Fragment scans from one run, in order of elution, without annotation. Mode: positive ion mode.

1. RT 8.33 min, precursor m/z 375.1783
     Ion m/z    abundance
    146.9853            5
    176.9965            8
    177.0907            8
    183.9989            7
    193.0087            7
    207.0260            8
    213.0679            8
    217.0285            7
    227.0878            5
    245.0566            7
    287.1117            6
    293.1348            7
    295.1491           27
    355.1693           30
    357.1668           12
    357.2704            8
    373.1803          100
    375.1775           83

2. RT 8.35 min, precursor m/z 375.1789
     Ion m/z    abundance
    178.0013           10
    191.0131            7
    199.0509            9
    203.0104            7
    213.0688            7
    221.0390            7
    245.0603           10
    259.0704            9
    289.1098            7
    295.1458           16
    301.1187            7
    303.1245            8
    323.1432            8
    355.1707           20
    357.1656           10
    373.1781          100
    373.2757            7
    375.1776           62

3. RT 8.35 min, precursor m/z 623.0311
     Ion m/z    abundance
    247.9335           23
    274.9349           28
    289.9438           36
    290.9269           21
    329.9573           37
    331.9527           34
    351.9609           26
    353.9618           23
    393.9717           46
    413.9761           45
    415.9709           33
    455.9873           25
    456.9872           21
    475.9956           44
    477.9883           57
    540.0063          100
    558.0139           38
    623.0317           92

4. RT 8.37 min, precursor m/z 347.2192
     Ion m/z    abundance
    121.1037            7
    149.0221            6
    207.0639            6
    345.2032           18
    347.2188          100

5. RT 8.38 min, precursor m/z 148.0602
     Ion m/z    abundance
    105.9540           45
    106.9549            7
    121.9643           10
    123.9643          100
    124.9620            4
    131.9637            7
    133.9601           62

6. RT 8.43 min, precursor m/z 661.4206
     Ion m/z    abundance
    281.0722            8
    283.0681            6
    343.1604           24
    345.1569            9
    347.1567            9
    361.1715           39
    362.1747            8
    363.1708           18
    364.1711            8
    365.1674           11
    379.1814          100
    380.1863           13
    381.1787           48
    382.1794           13
    383.1775           41
    384.1822            7
    659.4217           65
    661.4196           47

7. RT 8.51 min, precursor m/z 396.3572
     Ion m/z    abundance
    114.1010           10
    132.1119           18
    134.0444           15
    149.1320            7
    207.0690            4
    264.2664            7
    339.2412            4
    357.2712            5
    377.1678            5
    380.3175            6
    381.1556            4
    394.3038            5
    396.3578          100

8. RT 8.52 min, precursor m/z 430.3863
     Ion m/z    abundance
    165.0888            4
    299.1698            4
    311.2968            7
    370.3057            4
    428.3739          100
    430.3826           12

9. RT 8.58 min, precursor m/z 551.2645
     Ion m/z    abundance
    421.1982            8
    423.2549            8
    435.2132            7
    437.2379            6
    451.2459           15
    452.2452            9
    494.2255            7
    495.2687           11
    509.2462            6
    522.2690            6
    523.2692           19
    524.2720           12
    530.2908           14
    531.2899            8
    536.2344           10
    548.3035           12
    549.3074           26
    551.2633          100

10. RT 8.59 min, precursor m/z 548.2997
     Ion m/z    abundance
    256.0908           18
    309.2395           11
    386.1942           15
    412.2056           36
    423.2484           15
    450.2383           10
    451.2433           12
    495.2764           16
    496.3013           20
    508.2549           12
    522.2616           13
    523.2702           35
    524.2755           21
    530.2904           46
    531.3014           17
    536.2443           15
    546.2838           10
    548.3012          100

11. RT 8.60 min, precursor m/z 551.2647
     Ion m/z    abundance
    256.0938           10
    412.2090           18
    413.2110            9
    451.2474           15
    495.2744           13
    496.3044            9
    497.3032           13
    507.2351            7
    508.2430            8
    523.2684           26
    524.2712           10
    530.2913           52
    531.2943           36
    532.2941           10
    536.2463            9
    548.2990           43
    549.3026           29
    551.2652          100

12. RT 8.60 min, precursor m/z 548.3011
     Ion m/z    abundance
    242.0777            6
    243.0839           11
    256.0966           14
    258.1060            5
    284.1168            5
    400.2049            6
    412.2086           17
    423.2524            5
    451.2478            9
    496.2984           30
    497.3092           11
    498.2617           10
    508.2529            7
    523.2661           16
    530.2912           64
    531.2910           35
    532.2972            5
    548.3000          100

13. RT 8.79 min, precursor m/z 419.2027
     Ion m/z    abundance
    133.1019            6
    155.0147            6
    159.1513            8
    177.0313            7
    229.1582            7
    297.1648           48
    298.1650           14
    299.1595           32
    300.1676            8
    325.1595           15
    343.1711           10
    345.1626            8
    399.1954            9
    399.3249           16
    400.3220            7
    417.2048           73
    417.3448          100
    419.2033           48

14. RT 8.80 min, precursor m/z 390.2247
     Ion m/z    abundance
    178.9997            5
    199.0185            5
    200.0464            6
    286.1734            5
    299.1790           12
    301.1877            5
    306.2760            8
    326.1907           27
    327.1902            6
    328.1886           14
    329.1920            5
    368.2009           22
    370.2158           45
    371.2148           11
    372.2172           40
    373.2183            6
    388.2264          100
    390.2259           76

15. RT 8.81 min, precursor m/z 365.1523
     Ion m/z    abundance
    105.0694            2
    131.0873            3
    133.0998            2
    142.9911            4
    149.0033            3
    158.9864            3
    171.0231            2
    175.9893            2
    182.9936            3
    183.0236            2
    211.0178            2
    211.0541            4
    217.0272            2
    319.1450            3
    347.1421            2
    349.1389            2
    363.3703            3
    365.1536          100

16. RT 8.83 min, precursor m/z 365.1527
     Ion m/z    abundance
    107.0841            4
    142.9901            4
    157.0073            4
    158.9857            8
    161.0015            4
    170.0146            3
    171.0080            5
    172.0322            4
    173.0040            4
    183.0253            5
    185.0018            4
    199.0159            4
    211.0187            4
    211.0524            4
    319.1462            5
    347.1401            7
    363.3705            4
    365.1532          100

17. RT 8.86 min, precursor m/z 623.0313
     Ion m/z    abundance
    277.2123           33
    289.9383           41
    291.9329           29
    331.9523           35
    341.1436           56
    342.1520           33
    343.1419          100
    344.1465           23
    345.1402           81
    393.9669           46
    413.9780           27
    415.9689           29
    457.9840           21
    475.9908           44
    477.9894           46
    540.0041           69
    558.0152           27
    623.0328           85

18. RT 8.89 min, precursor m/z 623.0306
     Ion m/z    abundance
    287.9445           15
    289.9443           24
    335.2502           17
    341.1426           18
    343.1410           23
    344.1463           26
    349.9568           19
    351.9596           25
    352.9499           19
    371.9743           17
    393.9703           36
    415.9683           16
    455.9872           28
    475.9938           28
    477.9869           36
    540.0037           57
    558.0152           25
    623.0296          100

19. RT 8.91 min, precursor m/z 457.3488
     Ion m/z    abundance
     94.9265            3
     95.0852            4
    103.0752            4
    115.0376            4
    123.1148            2
    131.1064            3
    133.1045            2
    193.1960            4
    211.2052           43
    212.2080            9
    229.2167           46
    230.2216            5
    247.2254            6
    270.2442            3
    338.2802            3
    405.1662            2
    454.3959            5
    457.3496          100

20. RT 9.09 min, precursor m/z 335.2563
     Ion m/z    abundance
    333.2401           76
    335.2556          100

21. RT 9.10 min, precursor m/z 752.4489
     Ion m/z    abundance
    130.0499           14
    131.0459           10
    155.0731            9
    165.0887           14
    177.0323          100
    184.0717           10
    231.0450            9
    288.0671           12
    306.0738           61
    307.0777           20
    324.0858           79
    325.0884           10
    326.0800            6
    357.2803            9
    436.3033            5
    714.4917           10

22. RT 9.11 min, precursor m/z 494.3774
     Ion m/z    abundance
    121.0994            5
    133.1005            4
    147.1164            5
    149.1337            8
    161.1316            7
    163.1488            4
    195.1376            6
    207.1382            5
    215.1785            5
    229.1915            4
    243.2101            5
    247.1679           11
    322.3462            7
    339.2657           14
    357.2783          100
    358.2825           30
    375.2879            4
    459.3437            7

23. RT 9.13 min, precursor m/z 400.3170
     Ion m/z    abundance
    121.0643           29
    122.0658            8
    138.0907           13
    142.1233            8
    147.1179            6
    149.1298            7
    159.1505           13
    295.1577            7
    318.2427            5
    357.2865            8
    381.3585            6
    398.3847            8
    400.3199          100

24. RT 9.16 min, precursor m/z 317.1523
     Ion m/z    abundance
    130.9902           11
    145.0073           11
    147.0056           11
    159.0213           15
    161.0175            7
    163.0180           10
    172.0313            8
    173.0144           10
    177.0334           10
    187.0538           15
    201.0749            8
    202.0776            9
    229.1022            8
    271.1479           26
    272.1485           12
    273.1454           14
    299.1444           20
    317.1523          100

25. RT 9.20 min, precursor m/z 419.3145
     Ion m/z    abundance
    137.0946           14
    152.0699            5
    165.0906          100
    166.0953           24
    379.0796            5

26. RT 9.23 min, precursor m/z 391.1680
     Ion m/z    abundance
    131.0861            3
    157.0067            3
    158.9872            3
    171.0226            6
    172.0307            3
    173.0081            3
    183.0231            3
    185.0012            4
    187.0169            3
    189.0338            3
    195.0269            3
    197.0011            3
    199.0165            3
    211.0517            4
    213.0538            3
    217.0092            3
    389.2645            3
    391.1697          100

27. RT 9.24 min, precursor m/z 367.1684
     Ion m/z    abundance
    130.0644           20
    142.9918            7
    151.1503           11
    159.0040            8
    172.0314            9
    173.0166           11
    211.0537            9
    213.0295            9
    317.2504           12
    321.1682           14
    322.1624            7
    323.1584            7
    349.1588           12
    349.2778            9
    350.3018           11
    351.3081            8
    365.3870           13
    367.1692          100

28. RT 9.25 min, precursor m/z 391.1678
     Ion m/z    abundance
    105.0687            4
    157.0083            5
    158.9863            5
    161.0018            3
    168.9830            3
    169.0056            3
    171.0237            5
    183.0242            5
    185.0003            4
    185.0176            4
    187.0188            4
    189.0316            4
    197.0396            3
    199.0171            3
    211.0556            4
    223.0558            3
    389.2629            3
    391.1693          100

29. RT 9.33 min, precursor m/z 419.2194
     Ion m/z    abundance
    133.0931            5
    145.0060           11
    173.0422            4
    201.0738            8
    231.1200            8
    299.1798           97
    300.1786            6
    301.1786           35
    302.1813            7
    327.1719           28
    328.1781            9
    329.1714           12
    345.1840           41
    346.1867           15
    347.1833           23
    371.1666            6
    401.2075           21
    419.2220          100

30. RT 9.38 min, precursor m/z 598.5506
     Ion m/z    abundance
    107.0851            3
    135.1177            3
    147.1179            3
    161.1356            4
    163.1473            3
    179.1848            3
    182.1538            4
    183.1559            3
    200.1651           76
    201.1671            8
    247.2398            3
    263.2333            6
    264.2408            5
    282.2441            4
    297.2765           12
    382.3674            9
    578.4373            4
    598.5501          100

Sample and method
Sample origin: Homo sapiens
MS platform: maXis
Study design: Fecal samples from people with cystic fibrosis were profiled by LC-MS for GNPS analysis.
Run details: material: feces; clinical group: cystic fibrosis
Data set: CF Fecal study
Tags: cystic fibrosis, fecal
Repository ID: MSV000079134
